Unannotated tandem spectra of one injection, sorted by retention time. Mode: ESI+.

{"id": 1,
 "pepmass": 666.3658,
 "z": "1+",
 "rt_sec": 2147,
 "mzs": [621.3103, 509.1854, 565.2473, 335.1766, 279.1143, 453.1223, 271.2054, 433.1537, 223.0516],
 "intensities": [1.000, 0.417, 0.133, 0.110, 0.094, 0.087, 0.074, 0.063, 0.048]}

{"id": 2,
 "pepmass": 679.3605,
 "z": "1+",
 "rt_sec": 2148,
 "mzs": [662.6164, 660.5525, 661.4412, 591.3252, 581.5468, 514.2058, 496.3545, 643.4936, 469.3534, 618.5374],
 "intensities": [1.000, 0.718, 0.391, 0.254, 0.217, 0.209, 0.181, 0.168, 0.153, 0.142]}

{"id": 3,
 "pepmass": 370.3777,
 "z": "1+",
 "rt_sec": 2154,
 "mzs": [352.2993, 328.2495, 314.2410, 310.2111, 326.2007, 285.0261, 309.2584, 296.2611, 315.2059, 241.1743],
 "intensities": [1.000, 0.311, 0.250, 0.201, 0.140, 0.132, 0.114, 0.112, 0.091, 0.080]}

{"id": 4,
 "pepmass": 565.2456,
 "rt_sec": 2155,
 "mzs": [509.1649, 335.1562, 271.1748, 279.1476, 215.1707],
 "intensities": [1.000, 0.208, 0.127, 0.051, 0.046]}

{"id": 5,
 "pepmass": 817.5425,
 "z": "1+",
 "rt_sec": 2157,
 "mzs": [219.1740, 163.1117, 184.0729, 341.3033, 342.3050],
 "intensities": [1.000, 0.228, 0.172, 0.111, 0.073]}

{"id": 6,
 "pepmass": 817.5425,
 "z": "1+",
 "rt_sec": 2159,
 "mzs": [632.3735, 576.2227, 799.5452, 676.5918, 688.4993, 774.5748, 730.6357, 640.6666, 719.5620, 781.6367],
 "intensities": [1.000, 0.707, 0.486, 0.240, 0.188, 0.185, 0.111, 0.100, 0.078, 0.074]}

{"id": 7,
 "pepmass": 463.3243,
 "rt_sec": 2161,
 "mzs": [445.3096, 446.2766, 322.2747, 444.3289, 380.2361, 323.3053, 379.2414, 362.2394, 210.0190, 208.0904],
 "intensities": [1.000, 0.817, 0.274, 0.266, 0.216, 0.112, 0.080, 0.065, 0.064, 0.054]}

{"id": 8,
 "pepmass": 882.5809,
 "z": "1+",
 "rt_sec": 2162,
 "mzs": [864.5885, 524.3718, 846.5732, 183.9797, 795.5992, 648.4552, 664.4861, 542.3646, 697.5996, 506.4452],
 "intensities": [1.000, 0.173, 0.140, 0.135, 0.118, 0.074, 0.062, 0.059, 0.048, 0.048]}

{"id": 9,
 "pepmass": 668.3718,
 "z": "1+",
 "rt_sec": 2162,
 "mzs": [623.3157, 511.1907, 510.1879, 622.3136, 567.2526, 455.1282, 279.1136, 336.1798, 454.1255, 280.1181],
 "intensities": [1.000, 0.266, 0.172, 0.114, 0.078, 0.062, 0.051, 0.047, 0.045, 0.042]}

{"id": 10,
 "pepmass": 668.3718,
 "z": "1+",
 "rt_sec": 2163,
 "mzs": [623.3755, 527.4996, 513.3295, 650.0415, 609.9844, 650.9501, 301.3750, 400.1846, 608.5645, 433.0253],
 "intensities": [1.000, 0.283, 0.268, 0.210, 0.154, 0.153, 0.135, 0.124, 0.123, 0.122]}

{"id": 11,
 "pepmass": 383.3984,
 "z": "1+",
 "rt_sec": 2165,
 "mzs": [365.3150, 323.2328, 319.1347, 263.1508, 305.2799, 247.2147, 339.2544, 211.1591, 327.1854, 338.3921],
 "intensities": [1.000, 0.153, 0.121, 0.100, 0.091, 0.090, 0.090, 0.071, 0.071, 0.070]}

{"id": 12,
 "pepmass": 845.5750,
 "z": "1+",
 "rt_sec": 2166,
 "mzs": [219.1740, 662.4821, 184.0731, 704.4921, 721.5017, 163.1116, 786.4727, 661.4780, 802.4727, 185.0753],
 "intensities": [1.000, 0.897, 0.851, 0.489, 0.304, 0.276, 0.197, 0.117, 0.106, 0.092]}

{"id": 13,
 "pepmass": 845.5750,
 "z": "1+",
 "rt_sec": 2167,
 "mzs": [786.5066, 827.6152, 802.5316, 576.3223, 704.6456, 632.2681, 660.6067, 785.4960, 758.5033, 809.6827],
 "intensities": [1.000, 0.380, 0.370, 0.224, 0.143, 0.133, 0.096, 0.089, 0.078, 0.064]}

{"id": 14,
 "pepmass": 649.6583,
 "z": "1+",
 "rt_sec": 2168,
 "mzs": [341.3260, 213.1209, 339.3847, 388.9265, 199.1519, 265.2652, 446.2224, 453.4292, 439.4983, 291.1271],
 "intensities": [1.000, 0.335, 0.311, 0.249, 0.227, 0.192, 0.167, 0.164, 0.163, 0.147]}

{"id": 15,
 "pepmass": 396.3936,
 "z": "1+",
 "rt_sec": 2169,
 "mzs": [223.0807, 368.3954, 378.2217, 134.1562, 326.2465, 276.1600, 193.1995, 253.1172, 110.1228, 354.3618],
 "intensities": [1.000, 0.239, 0.171, 0.165, 0.094, 0.078, 0.072, 0.072, 0.065, 0.062]}

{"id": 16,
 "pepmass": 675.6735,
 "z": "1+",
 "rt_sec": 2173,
 "mzs": [658.5947, 657.7814, 341.3623, 373.2476, 531.1777, 515.3520, 611.8908, 616.3847, 591.1695, 239.1655],
 "intensities": [1.000, 0.720, 0.625, 0.506, 0.441, 0.413, 0.377, 0.346, 0.343, 0.341]}

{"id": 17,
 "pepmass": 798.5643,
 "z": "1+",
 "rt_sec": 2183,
 "mzs": [780.5457, 739.5785, 183.9969, 657.4688, 755.4786, 576.4455, 675.6311, 658.5607, 737.4497, 532.3629],
 "intensities": [1.000, 0.937, 0.406, 0.390, 0.219, 0.138, 0.094, 0.087, 0.073, 0.069]}

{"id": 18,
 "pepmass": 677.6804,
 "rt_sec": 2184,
 "mzs": [659.5117, 661.5475, 633.4769, 660.8671, 492.5000, 590.8641, 490.3807, 340.0989, 396.3832, 643.4768],
 "intensities": [1.000, 0.872, 0.776, 0.646, 0.443, 0.325, 0.318, 0.312, 0.287, 0.284]}

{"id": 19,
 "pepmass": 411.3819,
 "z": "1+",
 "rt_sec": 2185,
 "mzs": [127.1009, 207.1256, 339.0703, 267.2445, 232.9760, 392.8075, 369.2766, 298.3399, 240.2423, 144.9906],
 "intensities": [1.000, 0.661, 0.560, 0.486, 0.470, 0.449, 0.381, 0.358, 0.354, 0.264]}

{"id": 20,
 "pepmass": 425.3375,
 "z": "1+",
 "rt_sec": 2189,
 "mzs": [407.3259, 369.3409, 368.3196, 365.3008, 353.2871, 313.2143, 339.3554, 408.3933, 287.1926, 219.1539],
 "intensities": [1.000, 0.499, 0.371, 0.212, 0.199, 0.150, 0.131, 0.124, 0.124, 0.107]}

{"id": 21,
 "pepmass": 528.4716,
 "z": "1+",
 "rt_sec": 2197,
 "mzs": [511.3799, 510.3871, 456.4787, 483.4281, 465.4169, 387.3730, 470.4208, 295.2310, 339.2071, 343.2285],
 "intensities": [1.000, 0.669, 0.399, 0.330, 0.313, 0.230, 0.184, 0.121, 0.120, 0.109]}

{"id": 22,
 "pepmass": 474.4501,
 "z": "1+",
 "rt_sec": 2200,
 "mzs": [458.3180, 392.2708, 336.3255, 457.3336, 206.0727, 233.0836, 374.2600, 208.0882, 179.0618, 360.2456],
 "intensities": [1.000, 0.971, 0.555, 0.499, 0.301, 0.201, 0.164, 0.158, 0.095, 0.095]}

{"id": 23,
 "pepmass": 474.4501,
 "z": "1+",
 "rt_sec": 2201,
 "mzs": [458.3344, 457.3452, 443.3982, 336.3082, 456.4500, 392.3542, 418.0715, 429.3900, 208.0878, 411.3884],
 "intensities": [1.000, 0.935, 0.284, 0.259, 0.238, 0.199, 0.127, 0.092, 0.090, 0.066]}

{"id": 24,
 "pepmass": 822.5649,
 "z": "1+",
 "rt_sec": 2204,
 "mzs": [184.0730, 681.5059, 639.4905, 663.4951],
 "intensities": [1.000, 0.140, 0.112, 0.050]}

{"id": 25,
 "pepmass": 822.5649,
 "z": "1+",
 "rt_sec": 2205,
 "mzs": [804.5225, 763.5417, 779.5225, 604.4006, 681.5903, 766.4391, 183.9992, 786.5906, 699.6051, 386.1520],
 "intensities": [1.000, 0.509, 0.440, 0.408, 0.391, 0.156, 0.135, 0.123, 0.117, 0.106]}

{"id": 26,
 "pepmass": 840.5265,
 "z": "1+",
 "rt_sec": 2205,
 "mzs": [184.0730, 341.3042, 207.9977, 142.0262, 699.5151, 185.0766, 465.3581],
 "intensities": [1.000, 0.268, 0.155, 0.055, 0.049, 0.045, 0.041]}

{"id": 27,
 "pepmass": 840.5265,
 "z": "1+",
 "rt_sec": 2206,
 "mzs": [822.6146, 620.4684, 699.5834, 797.6030, 660.3885, 804.4481, 681.6218, 183.9646, 207.8955, 655.6364],
 "intensities": [1.000, 0.507, 0.323, 0.255, 0.153, 0.130, 0.127, 0.118, 0.099, 0.080]}

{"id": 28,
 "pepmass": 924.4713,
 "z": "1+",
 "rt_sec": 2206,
 "mzs": [509.2036, 837.4435, 124.9373, 142.9478, 735.4941],
 "intensities": [1.000, 0.383, 0.141, 0.097, 0.042]}

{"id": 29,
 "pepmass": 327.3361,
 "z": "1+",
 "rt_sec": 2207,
 "mzs": [98.9842, 233.0358, 153.0697, 251.0464, 229.0993, 228.0931, 171.0805, 174.9920, 215.0234, 309.0649],
 "intensities": [1.000, 0.481, 0.283, 0.182, 0.096, 0.078, 0.075, 0.064, 0.058, 0.055]}

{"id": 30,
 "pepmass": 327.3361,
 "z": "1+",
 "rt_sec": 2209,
 "mzs": [250.9402, 281.2909, 309.1294, 267.1180, 175.0454, 309.9523, 291.2632, 133.0507, 253.2193],
 "intensities": [1.000, 0.205, 0.152, 0.113, 0.080, 0.080, 0.070, 0.058, 0.046]}

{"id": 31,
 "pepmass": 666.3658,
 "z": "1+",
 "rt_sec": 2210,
 "mzs": [621.3101, 509.1851, 565.2469, 279.1143, 335.1765, 453.1220, 271.2054, 433.1533, 223.0516],
 "intensities": [1.000, 0.416, 0.135, 0.102, 0.101, 0.088, 0.078, 0.072, 0.044]}

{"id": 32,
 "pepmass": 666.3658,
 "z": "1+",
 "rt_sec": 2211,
 "mzs": [621.2020, 342.4140, 341.3076, 648.7659, 513.3502, 477.5005, 527.4016, 382.4352, 407.3079, 197.0137],
 "intensities": [1.000, 0.353, 0.336, 0.237, 0.187, 0.184, 0.183, 0.172, 0.172, 0.171]}

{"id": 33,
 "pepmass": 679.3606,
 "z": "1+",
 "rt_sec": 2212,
 "mzs": [661.3933, 552.5181, 396.2178, 235.1212, 556.3924, 489.6714, 373.3647, 363.1677, 348.2496, 339.9233],
 "intensities": [1.000, 0.622, 0.598, 0.322, 0.308, 0.274, 0.258, 0.230, 0.219, 0.186]}

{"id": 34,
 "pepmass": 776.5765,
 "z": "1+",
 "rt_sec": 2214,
 "mzs": [758.5116, 492.1754, 678.3950, 184.0553, 733.5901, 588.4243, 635.5762, 617.5503, 443.2574, 436.3140],
 "intensities": [1.000, 0.130, 0.113, 0.103, 0.098, 0.070, 0.065, 0.064, 0.064, 0.058]}

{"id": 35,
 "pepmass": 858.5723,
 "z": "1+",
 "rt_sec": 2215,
 "mzs": [207.9977, 184.0730, 673.5153, 120.9660, 509.2024, 651.5346, 760.4281, 110.0211, 531.1852],
 "intensities": [1.000, 0.822, 0.301, 0.181, 0.178, 0.117, 0.100, 0.044, 0.040]}

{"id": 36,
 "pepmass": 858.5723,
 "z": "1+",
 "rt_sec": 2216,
 "mzs": [673.5461, 771.4989, 799.4226, 760.5306, 509.2661, 651.5562, 840.5021, 207.9888, 718.5513, 674.6230],
 "intensities": [1.000, 0.385, 0.325, 0.289, 0.179, 0.152, 0.140, 0.078, 0.065, 0.058]}

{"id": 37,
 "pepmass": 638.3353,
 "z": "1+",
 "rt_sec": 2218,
 "mzs": [582.2456, 526.1827, 432.1805, 431.1764, 581.2394, 525.1787, 394.0887, 393.0859, 337.0234, 184.0733],
 "intensities": [1.000, 0.388, 0.226, 0.143, 0.142, 0.129, 0.121, 0.119, 0.066, 0.062]}

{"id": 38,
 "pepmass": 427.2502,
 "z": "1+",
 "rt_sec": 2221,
 "mzs": [329.0727, 269.1346, 260.9882, 246.9911, 178.9561, 287.1637, 128.9561, 345.1392, 165.0039, 262.9963],
 "intensities": [1.000, 0.921, 0.875, 0.769, 0.454, 0.220, 0.128, 0.061, 0.058, 0.057]}

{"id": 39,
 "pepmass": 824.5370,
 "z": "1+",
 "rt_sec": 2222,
 "mzs": [806.5264, 748.5585, 683.5941, 765.4081, 788.6235, 665.6125, 184.0491, 781.4733, 433.2393, 606.2809],
 "intensities": [1.000, 0.376, 0.202, 0.202, 0.176, 0.131, 0.113, 0.079, 0.071, 0.069]}

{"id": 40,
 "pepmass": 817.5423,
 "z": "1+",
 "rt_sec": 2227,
 "mzs": [817.5331, 799.5526, 774.5587, 758.6791, 481.3162, 730.2596, 756.5398, 528.2411, 467.4469, 408.1779],
 "intensities": [1.000, 0.505, 0.162, 0.145, 0.139, 0.081, 0.079, 0.061, 0.059, 0.053]}

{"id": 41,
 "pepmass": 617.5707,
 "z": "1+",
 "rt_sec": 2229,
 "mzs": [334.3307, 599.7898, 448.2302, 525.5283, 582.5222, 336.3167, 583.7802, 481.3061, 401.2812, 509.2489],
 "intensities": [1.000, 0.874, 0.488, 0.385, 0.357, 0.346, 0.303, 0.292, 0.278, 0.247]}

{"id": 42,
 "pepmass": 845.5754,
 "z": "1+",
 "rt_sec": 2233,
 "mzs": [219.1739, 163.1115, 364.1856, 662.4808, 184.0730, 470.2275, 346.1754],
 "intensities": [1.000, 0.446, 0.227, 0.176, 0.144, 0.131, 0.082]}

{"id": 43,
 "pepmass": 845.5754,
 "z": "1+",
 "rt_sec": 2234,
 "mzs": [688.3510, 632.4125, 786.4486, 526.2900, 470.2283, 827.5319, 219.1058, 744.3662, 576.3490],
 "intensities": [1.000, 0.288, 0.130, 0.103, 0.102, 0.062, 0.061, 0.060, 0.043]}

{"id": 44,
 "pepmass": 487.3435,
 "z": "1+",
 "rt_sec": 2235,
 "mzs": [470.3229, 469.3359, 348.3011, 404.2322, 471.3034, 386.3380, 208.0254, 349.2917, 206.0152],
 "intensities": [1.000, 0.622, 0.308, 0.236, 0.186, 0.074, 0.054, 0.051, 0.043]}

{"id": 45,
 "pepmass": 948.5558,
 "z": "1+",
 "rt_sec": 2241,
 "mzs": [861.4321, 510.2058, 511.2094, 509.2030, 860.4285, 862.4364, 286.9901, 532.1869, 533.1915, 863.4617],
 "intensities": [1.000, 0.328, 0.322, 0.195, 0.173, 0.168, 0.151, 0.103, 0.080, 0.080]}

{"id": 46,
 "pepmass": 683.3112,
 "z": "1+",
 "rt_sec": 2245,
 "mzs": [665.4380, 664.8012, 627.2437, 341.3210, 666.1502, 502.5500, 279.0904, 640.2565, 571.3401, 383.2044],
 "intensities": [1.000, 0.863, 0.771, 0.489, 0.484, 0.461, 0.412, 0.368, 0.360, 0.320]}

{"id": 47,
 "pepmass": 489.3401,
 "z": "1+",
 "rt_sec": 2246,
 "mzs": [472.3045, 471.3243, 348.2960, 473.2857, 406.2627, 470.3698, 349.2971, 388.2427, 405.3527, 210.0545],
 "intensities": [1.000, 0.959, 0.253, 0.247, 0.212, 0.172, 0.149, 0.088, 0.071, 0.055]}

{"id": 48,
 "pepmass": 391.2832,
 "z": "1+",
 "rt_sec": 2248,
 "mzs": [279.1561, 373.2671, 149.0034, 113.0197, 307.2225, 129.1726, 335.1971, 261.0773, 166.9230, 321.3671],
 "intensities": [1.000, 0.876, 0.863, 0.216, 0.177, 0.175, 0.165, 0.156, 0.149, 0.142]}

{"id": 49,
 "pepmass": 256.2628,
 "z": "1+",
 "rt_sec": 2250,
 "mzs": [238.2503, 196.0138, 256.2617, 102.0459, 114.0867, 239.1581, 228.2771, 210.2690, 139.1206, 237.1084],
 "intensities": [1.000, 0.876, 0.816, 0.647, 0.614, 0.520, 0.511, 0.510, 0.484, 0.386]}

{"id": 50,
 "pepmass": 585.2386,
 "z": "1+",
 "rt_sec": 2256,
 "mzs": [568.0836, 211.1732, 339.9985, 521.5325, 539.5349, 566.5976],
 "intensities": [1.000, 0.216, 0.184, 0.164, 0.075, 0.067]}

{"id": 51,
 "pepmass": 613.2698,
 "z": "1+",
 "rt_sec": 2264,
 "mzs": [515.3185, 557.5616, 604.3196, 553.3861, 603.6266, 221.0049, 301.1095, 570.9634, 598.2066, 403.1956],
 "intensities": [1.000, 0.753, 0.523, 0.475, 0.444, 0.394, 0.374, 0.315, 0.280, 0.270]}

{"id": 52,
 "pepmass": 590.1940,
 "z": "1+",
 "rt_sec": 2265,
 "mzs": [590.1954, 194.1154, 334.2353, 565.2628, 291.2317, 576.5618, 374.4380, 121.0869, 407.1825, 553.8648],
 "intensities": [1.000, 0.145, 0.109, 0.055, 0.053, 0.051, 0.049, 0.047, 0.046, 0.046]}

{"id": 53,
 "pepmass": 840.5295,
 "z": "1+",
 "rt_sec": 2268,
 "mzs": [822.4768, 699.3990, 655.5626, 633.5756, 341.2881, 681.6381, 804.5574, 498.3866, 742.7054, 663.5463],
 "intensities": [1.000, 0.364, 0.207, 0.184, 0.149, 0.138, 0.135, 0.119, 0.108, 0.105]}

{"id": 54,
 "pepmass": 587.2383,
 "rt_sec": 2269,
 "mzs": [570.2233, 569.4661, 211.1643, 342.0146, 213.2628, 212.2326, 340.0178],
 "intensities": [1.000, 0.368, 0.174, 0.094, 0.050, 0.049, 0.048]}

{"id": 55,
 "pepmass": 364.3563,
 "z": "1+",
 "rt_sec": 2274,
 "mzs": [100.0901, 347.3510, 329.3599, 263.2352],
 "intensities": [1.000, 0.170, 0.063, 0.048]}

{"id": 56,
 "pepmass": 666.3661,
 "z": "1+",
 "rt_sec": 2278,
 "mzs": [621.3099, 509.1850, 565.2466, 335.1765, 453.1223, 279.1140, 271.2054, 433.1537],
 "intensities": [1.000, 0.431, 0.138, 0.109, 0.095, 0.094, 0.077, 0.058]}

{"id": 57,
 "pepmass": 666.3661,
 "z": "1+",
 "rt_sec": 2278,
 "mzs": [342.3982, 213.2212, 621.5445, 447.4698, 624.3896, 525.3921, 574.9532, 355.4355, 508.3820, 649.5636],
 "intensities": [1.000, 0.724, 0.520, 0.463, 0.452, 0.443, 0.440, 0.435, 0.419, 0.409]}

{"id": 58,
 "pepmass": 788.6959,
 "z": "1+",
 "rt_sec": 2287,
 "mzs": [184.0732, 664.5005, 647.5078],
 "intensities": [1.000, 0.062, 0.054]}

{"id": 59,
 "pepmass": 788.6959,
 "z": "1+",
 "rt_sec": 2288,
 "mzs": [647.5224, 435.4272, 770.4672, 183.9993, 745.6294, 771.5985, 603.5991, 665.6013, 712.9196, 746.5479],
 "intensities": [1.000, 0.960, 0.805, 0.284, 0.225, 0.190, 0.180, 0.095, 0.061, 0.058]}

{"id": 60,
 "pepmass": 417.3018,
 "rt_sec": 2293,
 "mzs": [400.2927, 334.1913, 205.9896, 170.0337, 278.2310],
 "intensities": [1.000, 0.532, 0.242, 0.101, 0.044]}

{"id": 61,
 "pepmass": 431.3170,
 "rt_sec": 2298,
 "mzs": [414.2879, 348.2437, 206.0335, 431.3125, 320.9277, 170.0865, 318.8942],
 "intensities": [1.000, 0.566, 0.219, 0.159, 0.106, 0.096, 0.059]}

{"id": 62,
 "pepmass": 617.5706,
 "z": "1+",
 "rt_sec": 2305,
 "mzs": [599.5025, 531.4215, 600.3918, 346.2846, 234.0959, 581.5111, 571.2217, 395.4308, 249.0113, 277.3347],
 "intensities": [1.000, 0.706, 0.316, 0.315, 0.308, 0.225, 0.162, 0.159, 0.158, 0.139]}

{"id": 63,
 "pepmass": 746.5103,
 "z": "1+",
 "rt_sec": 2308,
 "mzs": [364.2317, 383.1713, 605.5710, 728.5334, 703.5933, 266.2108],
 "intensities": [1.000, 0.642, 0.385, 0.311, 0.046, 0.043]}

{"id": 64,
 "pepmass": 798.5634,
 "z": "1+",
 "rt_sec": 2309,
 "mzs": [615.4955, 184.0732, 739.4877, 146.9816],
 "intensities": [1.000, 0.733, 0.190, 0.150]}

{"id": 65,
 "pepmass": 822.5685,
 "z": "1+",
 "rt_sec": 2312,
 "mzs": [804.5256, 681.5264, 763.5157, 779.5378, 183.9284, 699.6375],
 "intensities": [1.000, 0.247, 0.177, 0.159, 0.071, 0.044]}

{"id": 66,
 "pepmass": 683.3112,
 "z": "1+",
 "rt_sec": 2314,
 "mzs": [664.7128, 624.5024, 584.4445, 459.4484, 589.2515, 325.2655, 297.2489, 399.2847, 436.2831, 555.6098],
 "intensities": [1.000, 0.564, 0.418, 0.412, 0.365, 0.354, 0.353, 0.279, 0.274, 0.253]}

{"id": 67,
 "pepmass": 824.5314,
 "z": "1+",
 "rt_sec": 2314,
 "mzs": [184.0732, 641.5115, 146.9815],
 "intensities": [1.000, 0.328, 0.057]}

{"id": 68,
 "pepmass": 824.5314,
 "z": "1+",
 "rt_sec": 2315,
 "mzs": [765.5437, 806.6102, 683.5996, 183.9972, 641.6460, 781.4558, 639.4761, 788.6381, 392.2862, 665.5640],
 "intensities": [1.000, 0.761, 0.256, 0.127, 0.116, 0.103, 0.065, 0.057, 0.053, 0.051]}

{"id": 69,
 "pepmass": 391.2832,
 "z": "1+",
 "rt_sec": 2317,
 "mzs": [279.1542, 148.9461, 113.0346, 261.0693, 167.0301, 373.3650],
 "intensities": [1.000, 0.939, 0.378, 0.220, 0.202, 0.108]}

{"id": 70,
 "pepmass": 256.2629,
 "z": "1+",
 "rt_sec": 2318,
 "mzs": [238.2833, 88.1048, 239.1654, 196.2411, 186.2405, 116.1238, 200.1433, 179.1908, 197.1754, 185.1746],
 "intensities": [1.000, 0.478, 0.435, 0.359, 0.252, 0.227, 0.205, 0.177, 0.168, 0.165]}

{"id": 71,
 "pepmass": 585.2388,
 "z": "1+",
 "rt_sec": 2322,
 "mzs": [568.0916, 339.8880, 211.1777, 566.8412, 341.2772, 521.5723],
 "intensities": [1.000, 0.179, 0.154, 0.154, 0.083, 0.066]}

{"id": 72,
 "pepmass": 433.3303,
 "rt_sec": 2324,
 "mzs": [98.9841, 210.9498, 208.9527, 416.2884, 350.2413, 208.0695],
 "intensities": [1.000, 0.265, 0.184, 0.121, 0.120, 0.063]}

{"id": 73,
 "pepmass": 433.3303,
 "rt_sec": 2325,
 "mzs": [320.8848, 322.8551, 416.2680, 318.8288, 210.8556, 321.8608, 350.2257, 293.1124, 208.8547, 307.1008],
 "intensities": [1.000, 0.676, 0.215, 0.115, 0.100, 0.087, 0.082, 0.070, 0.067, 0.059]}

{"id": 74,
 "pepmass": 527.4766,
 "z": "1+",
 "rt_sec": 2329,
 "mzs": [509.3288, 510.4377, 386.3385, 437.5143, 491.5517, 482.5596, 467.4811, 471.4913, 518.9587, 464.4254],
 "intensities": [1.000, 0.454, 0.261, 0.148, 0.125, 0.119, 0.111, 0.110, 0.095, 0.070]}

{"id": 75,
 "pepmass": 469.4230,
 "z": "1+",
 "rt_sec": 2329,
 "mzs": [340.3119, 413.0518, 339.3078, 142.1586, 239.0454, 111.1171, 315.3290, 329.1693, 97.1015, 313.3254],
 "intensities": [1.000, 0.842, 0.742, 0.547, 0.546, 0.473, 0.435, 0.410, 0.374, 0.360]}

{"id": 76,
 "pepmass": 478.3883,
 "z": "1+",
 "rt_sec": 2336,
 "mzs": [478.3924, 460.3343, 149.0230, 235.0801, 236.0841, 206.0572, 333.2385, 275.2121, 128.9230, 103.0051],
 "intensities": [1.000, 0.151, 0.061, 0.053, 0.047, 0.033, 0.026, 0.021, 0.020, 0.020]}

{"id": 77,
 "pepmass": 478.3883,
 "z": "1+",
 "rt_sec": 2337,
 "mzs": [433.2527, 460.4446, 461.4036],
 "intensities": [1.000, 0.151, 0.051]}

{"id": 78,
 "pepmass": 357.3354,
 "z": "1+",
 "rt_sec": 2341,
 "mzs": [339.3015, 167.1124, 255.2835, 245.1197, 330.1510, 175.1930, 265.1278, 311.1604, 185.0221, 247.2050],
 "intensities": [1.000, 0.306, 0.249, 0.190, 0.158, 0.157, 0.152, 0.144, 0.140, 0.140]}

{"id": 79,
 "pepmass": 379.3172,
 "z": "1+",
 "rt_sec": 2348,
 "mzs": [361.4349, 362.3523, 295.2364, 351.3576, 267.7403, 283.2048, 133.0211, 291.1758, 321.2010, 363.3834],
 "intensities": [1.000, 0.338, 0.308, 0.173, 0.152, 0.126, 0.112, 0.111, 0.110, 0.089]}

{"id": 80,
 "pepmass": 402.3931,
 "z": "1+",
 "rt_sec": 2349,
 "mzs": [283.2630, 135.0391, 384.3369, 281.9074, 376.4327, 129.1336, 205.1944, 199.1715, 165.8125],
 "intensities": [1.000, 0.586, 0.319, 0.130, 0.129, 0.119, 0.118, 0.114, 0.103]}

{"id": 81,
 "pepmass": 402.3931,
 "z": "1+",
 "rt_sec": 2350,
 "mzs": [283.2258, 385.1494, 197.1053, 384.1260, 314.9849, 327.2220, 358.6955, 218.0350, 307.0844, 385.8489],
 "intensities": [1.000, 0.921, 0.579, 0.501, 0.352, 0.347, 0.347, 0.335, 0.324, 0.253]}

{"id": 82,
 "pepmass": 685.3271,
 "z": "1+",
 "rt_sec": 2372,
 "mzs": [666.7958, 429.3452, 613.5254, 375.3066, 667.6313, 466.4722, 588.4265, 639.5193, 586.5131, 165.0052],
 "intensities": [1.000, 0.946, 0.529, 0.507, 0.489, 0.414, 0.329, 0.321, 0.318, 0.309]}

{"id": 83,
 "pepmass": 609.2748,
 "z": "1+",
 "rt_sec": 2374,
 "mzs": [371.0547, 591.5908],
 "intensities": [1.000, 0.064]}

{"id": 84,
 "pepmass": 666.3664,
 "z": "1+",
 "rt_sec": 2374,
 "mzs": [621.3103, 509.1854, 565.2474, 335.1767, 279.1143, 453.1224, 271.2054, 433.1534],
 "intensities": [1.000, 0.399, 0.136, 0.106, 0.098, 0.082, 0.073, 0.065]}

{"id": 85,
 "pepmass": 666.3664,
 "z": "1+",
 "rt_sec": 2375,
 "mzs": [621.2922, 610.4292, 253.2609, 341.3103, 155.0250, 534.5893, 197.1314, 609.4308, 455.3513, 487.5508],
 "intensities": [1.000, 0.856, 0.673, 0.616, 0.539, 0.530, 0.417, 0.405, 0.360, 0.301]}

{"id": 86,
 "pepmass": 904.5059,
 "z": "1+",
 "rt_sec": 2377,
 "mzs": [645.5271, 720.5161, 282.9737, 818.5212, 623.5404, 719.4950],
 "intensities": [1.000, 0.234, 0.164, 0.108, 0.070, 0.043]}

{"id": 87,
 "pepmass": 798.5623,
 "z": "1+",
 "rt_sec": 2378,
 "mzs": [780.5035, 739.4763, 183.9853, 615.5221, 755.5870, 544.4252],
 "intensities": [1.000, 0.553, 0.455, 0.062, 0.058, 0.051]}

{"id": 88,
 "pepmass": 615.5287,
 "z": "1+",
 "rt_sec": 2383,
 "mzs": [531.3207, 597.3836, 517.6660, 599.0451, 559.4260, 393.4749, 360.2766, 467.3422, 288.0806, 513.3668],
 "intensities": [1.000, 0.925, 0.616, 0.558, 0.452, 0.410, 0.406, 0.375, 0.356, 0.293]}

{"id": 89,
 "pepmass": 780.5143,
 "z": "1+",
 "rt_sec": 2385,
 "mzs": [639.5272, 762.6136, 719.5045, 364.2842, 736.8792, 721.5234, 313.2575, 184.0324, 657.5592, 682.8505],
 "intensities": [1.000, 0.454, 0.163, 0.066, 0.066, 0.065, 0.063, 0.061, 0.059, 0.042]}

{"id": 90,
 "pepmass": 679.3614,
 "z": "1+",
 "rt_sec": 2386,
 "mzs": [660.4365, 506.5630, 661.4241, 657.4634, 585.1013, 623.4594, 230.9384, 663.3361, 581.6184, 427.1024],
 "intensities": [1.000, 0.553, 0.346, 0.310, 0.270, 0.266, 0.244, 0.229, 0.213, 0.182]}

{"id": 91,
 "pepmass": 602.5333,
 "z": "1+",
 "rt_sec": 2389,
 "mzs": [584.2853, 461.4412, 539.6997, 321.2808, 512.3976, 557.9346, 593.4720, 459.3444, 585.4919, 528.4123],
 "intensities": [1.000, 0.958, 0.926, 0.711, 0.672, 0.671, 0.634, 0.489, 0.486, 0.364]}

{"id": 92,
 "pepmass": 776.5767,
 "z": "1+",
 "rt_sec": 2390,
 "mzs": [758.5901, 184.0185, 733.5045, 635.5070],
 "intensities": [1.000, 0.404, 0.097, 0.096]}

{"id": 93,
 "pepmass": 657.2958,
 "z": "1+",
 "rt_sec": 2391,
 "mzs": [292.0805, 274.0887, 309.3224, 614.4120, 257.1129, 622.2770, 435.4515, 639.6215, 377.3766, 341.1754],
 "intensities": [1.000, 0.533, 0.350, 0.345, 0.321, 0.271, 0.257, 0.246, 0.242, 0.235]}

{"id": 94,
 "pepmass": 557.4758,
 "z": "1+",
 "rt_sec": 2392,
 "mzs": [539.5446, 540.4525, 512.5350, 501.4220, 483.4105, 499.3257, 521.8246, 497.4391, 476.3116, 341.2136],
 "intensities": [1.000, 0.480, 0.173, 0.072, 0.062, 0.062, 0.059, 0.058, 0.053, 0.043]}

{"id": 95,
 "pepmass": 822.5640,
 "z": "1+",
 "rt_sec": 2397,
 "mzs": [804.5793, 183.9624, 763.5662, 681.4990, 496.3837, 779.5217],
 "intensities": [1.000, 0.197, 0.092, 0.071, 0.058, 0.055]}

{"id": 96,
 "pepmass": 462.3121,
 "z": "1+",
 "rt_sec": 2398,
 "mzs": [256.2270, 444.2722, 254.1891, 219.9897, 207.0431, 445.2646, 236.2589, 257.0725, 179.0609],
 "intensities": [1.000, 0.471, 0.401, 0.288, 0.130, 0.082, 0.067, 0.046, 0.040]}

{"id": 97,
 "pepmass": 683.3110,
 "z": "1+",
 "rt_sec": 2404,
 "mzs": [502.6123, 665.0826, 666.3829, 503.6526, 520.6880, 376.8954, 289.1638, 504.6902, 369.3713, 595.9689],
 "intensities": [1.000, 0.525, 0.498, 0.345, 0.318, 0.279, 0.248, 0.219, 0.214, 0.196]}

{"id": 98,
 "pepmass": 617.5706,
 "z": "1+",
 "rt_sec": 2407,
 "mzs": [599.3966, 555.6761, 278.9959, 519.3583, 543.5435, 509.3934, 529.4467, 339.2985, 334.3391, 310.8608],
 "intensities": [1.000, 0.715, 0.690, 0.685, 0.543, 0.541, 0.505, 0.451, 0.447, 0.432]}

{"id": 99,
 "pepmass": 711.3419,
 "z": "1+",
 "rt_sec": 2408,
 "mzs": [694.5459, 548.4706, 692.5824, 701.9347, 613.4868, 666.5432, 530.6744, 655.3348, 518.6723, 693.4692],
 "intensities": [1.000, 0.723, 0.559, 0.388, 0.385, 0.375, 0.305, 0.271, 0.260, 0.256]}

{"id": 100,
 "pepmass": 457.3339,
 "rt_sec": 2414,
 "mzs": [440.3008, 374.2421, 205.9712, 441.2711, 170.0886, 325.3340, 318.3461, 375.2492],
 "intensities": [1.000, 0.500, 0.184, 0.092, 0.076, 0.063, 0.058, 0.041]}

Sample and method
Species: Mus musculus
Mass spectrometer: LTQ Orbitrap Velos
Sample: material: brain cortex; strain: C57BL/6J; treatment: West Nile virus E218A mutant; time: 6 days; extract: MPLEx chloroform/methanol, lipid phase; method: LC-MS/MS lipidomics, positive mode, C18 150 mm
Data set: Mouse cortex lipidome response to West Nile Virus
